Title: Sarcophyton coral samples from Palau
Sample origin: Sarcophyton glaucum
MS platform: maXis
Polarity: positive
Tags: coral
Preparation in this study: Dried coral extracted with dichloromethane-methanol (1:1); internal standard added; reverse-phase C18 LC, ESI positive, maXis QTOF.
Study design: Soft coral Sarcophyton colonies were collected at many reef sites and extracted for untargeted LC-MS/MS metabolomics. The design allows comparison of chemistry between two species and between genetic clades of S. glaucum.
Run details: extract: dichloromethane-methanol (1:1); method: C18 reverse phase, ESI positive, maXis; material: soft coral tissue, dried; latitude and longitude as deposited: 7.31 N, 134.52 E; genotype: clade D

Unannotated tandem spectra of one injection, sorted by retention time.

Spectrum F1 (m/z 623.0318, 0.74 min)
<peaks>
623.0319   100
540.0035   84
477.9855   31
558.0153   28
475.9898   18
393.9632   17
455.9826   16
413.9708   11
415.9670   10
541.0073   9
</peaks>

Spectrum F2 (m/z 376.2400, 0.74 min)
<peaks>
376.2394   100
145.0763   25
317.1224   25
157.0774   24
105.0404   22
255.1228   21
119.0577   20
131.0598   20
133.0749   19
209.1141   18
</peaks>

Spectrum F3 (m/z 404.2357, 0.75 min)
<peaks>
124.0846   100
208.1521   79
359.2005   74
404.2335   49
98.0294   34
387.2322   28
359.1407   24
248.1849   23
360.2059   23
372.2102   22
</peaks>

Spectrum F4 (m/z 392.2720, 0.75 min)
<peaks>
392.2687   100
135.0520   55
390.1915   52
133.0736   45
163.0495   44
161.0729   43
347.2125   37
147.0543   35
235.0779   32
171.0942   32
</peaks>

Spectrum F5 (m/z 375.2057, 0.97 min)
<peaks>
373.1905   100
357.1923   27
339.1819   23
145.0750   20
159.0930   20
149.0732   19
157.0786   18
105.0387   18
131.0589   16
163.0897   16
</peaks>

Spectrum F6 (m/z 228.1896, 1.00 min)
<peaks>
193.0336   100
178.0077   96
217.0341   80
215.0207   63
150.9944   38
117.0300   34
207.0512   31
164.0056   23
191.0271   22
190.0211   21
</peaks>

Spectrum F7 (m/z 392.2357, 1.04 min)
<peaks>
392.2367   100
332.2102   100
314.1771   71
360.2082   66
266.1249   55
163.0518   40
203.0877   36
161.0375   35
162.0449   34
119.0571   34
</peaks>

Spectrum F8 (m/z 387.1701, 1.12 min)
<peaks>
341.1254   100
387.1702   84
343.1402   46
357.1585   42
299.1502   36
355.1418   35
257.0689   28
385.1472   23
341.1657   18
342.1277   17
</peaks>

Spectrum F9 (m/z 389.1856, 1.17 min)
<peaks>
389.1845   100
387.1696   55
343.1425   30
371.1703   21
359.1726   19
341.1258   18
357.1618   17
315.1434   15
165.0680   15
355.1448   15
</peaks>

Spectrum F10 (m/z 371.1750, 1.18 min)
<peaks>
371.1741   100
369.1584   27
145.0769   21
327.1458   12
247.9186   10
133.0738   9
135.0573   9
58.9228   9
107.0581   8
175.0903   8
</peaks>

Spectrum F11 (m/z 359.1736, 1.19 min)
<peaks>
359.1725   100
357.1953   77
301.1305   44
159.0929   15
157.0746   12
135.0542   12
133.0742   11
109.0350   10
161.0747   10
213.0768   9
</peaks>

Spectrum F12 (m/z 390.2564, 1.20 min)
<peaks>
390.2541   100
343.1428   40
357.1550   34
145.0748   32
133.0742   30
388.1731   26
167.0475   24
341.1605   23
201.1094   21
149.0353   21
</peaks>

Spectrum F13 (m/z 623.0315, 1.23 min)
<peaks>
623.0317   100
540.0038   90
477.9854   35
558.0150   28
475.9892   19
393.9631   18
455.9830   16
413.9716   12
415.9661   12
541.0060   10
</peaks>

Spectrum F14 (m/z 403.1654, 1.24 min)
<peaks>
369.1581   100
370.1638   17
358.2298   15
403.1655   14
257.0627   7
373.1830   6
401.1911   6
329.1201   6
357.1558   6
133.0737   5
</peaks>

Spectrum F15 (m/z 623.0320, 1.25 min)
<peaks>
623.0323   100
540.0038   81
477.9848   29
558.0154   27
475.9896   19
393.9626   18
455.9829   16
413.9709   11
415.9645   11
541.0071   10
</peaks>

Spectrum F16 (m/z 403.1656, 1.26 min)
<peaks>
369.1584   100
403.1665   21
370.1649   13
371.1744   11
257.0627   10
329.1269   10
358.2287   8
107.0564   8
373.1554   7
131.0580   6
</peaks>

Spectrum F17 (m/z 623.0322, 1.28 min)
<peaks>
623.0319   100
540.0043   85
477.9854   30
558.0154   27
393.9635   19
475.9895   17
455.9819   15
415.9665   12
413.9710   12
541.0065   9
</peaks>

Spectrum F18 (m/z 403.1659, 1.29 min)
<peaks>
369.1584   100
403.1674   23
370.1601   16
373.1509   15
401.1895   15
301.1306   15
287.1127   11
301.1651   11
385.1605   10
289.0906   10
</peaks>

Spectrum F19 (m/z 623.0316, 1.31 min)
<peaks>
623.0319   100
540.0040   87
477.9851   33
558.0148   28
393.9634   21
475.9898   21
455.9823   17
413.9697   12
541.0070   11
331.9433   10
</peaks>

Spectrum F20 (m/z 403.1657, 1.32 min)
<peaks>
369.1578   100
403.1692   90
401.1843   60
373.1517   52
343.1791   45
387.1663   38
371.1743   37
401.1529   31
357.1209   31
301.1614   28
</peaks>

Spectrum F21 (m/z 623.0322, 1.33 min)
<peaks>
623.0314   100
540.0037   89
477.9857   32
558.0153   29
393.9628   19
475.9893   18
455.9823   18
413.9707   11
415.9671   11
541.0067   10
</peaks>

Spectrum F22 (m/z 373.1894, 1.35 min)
<peaks>
373.1897   100
371.1741   67
356.2550   15
205.1014   13
131.0591   12
157.0763   12
329.1612   11
105.0399   9
341.1581   9
149.0685   9
</peaks>

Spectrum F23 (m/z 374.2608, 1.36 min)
<peaks>
374.2610   100
119.0582   47
372.1743   40
357.1934   32
159.0569   31
105.0404   30
149.0715   29
329.1994   28
157.0789   25
133.0746   22
</peaks>

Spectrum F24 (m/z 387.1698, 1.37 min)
<peaks>
387.1704   100
341.1621   94
343.1397   34
385.1501   26
355.1393   22
357.1538   19
371.1674   16
359.1782   16
188.0237   14
353.1675   12
</peaks>

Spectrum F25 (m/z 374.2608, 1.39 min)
<peaks>
374.2607   100
133.0755   30
105.0398   29
157.0767   22
119.0573   21
177.0682   20
93.0371   20
159.0564   17
357.1968   17
147.0547   17
</peaks>

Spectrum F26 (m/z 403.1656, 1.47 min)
<peaks>
369.1588   100
357.1588   36
370.1606   24
257.0650   11
107.0560   9
401.1479   9
163.0499   8
358.1613   7
371.1754   7
401.1794   6
</peaks>

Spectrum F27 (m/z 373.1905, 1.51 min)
<peaks>
373.1908   100
371.1730   29
275.1123   19
133.0751   11
131.0593   10
247.9196   10
119.0570   10
355.1798   10
175.0891   9
161.1108   9
</peaks>

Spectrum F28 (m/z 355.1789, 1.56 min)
<peaks>
355.1776   100
153.0664   12
105.0397   12
145.0754   8
135.0553   8
119.0586   7
147.0898   6
173.1091   6
162.0366   5
79.0217   5
</peaks>

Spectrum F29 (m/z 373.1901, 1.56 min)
<peaks>
373.1897   100
371.1739   52
355.1807   15
317.1223   11
161.0720   10
371.1436   10
123.0554   10
157.0789   9
177.0636   8
247.9150   8
</peaks>

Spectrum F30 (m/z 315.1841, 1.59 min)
<peaks>
161.0726   100
133.0745   59
105.0398   56
107.0557   43
119.0572   42
131.0585   41
157.0775   39
93.0381   39
171.0935   33
145.0761   30
</peaks>
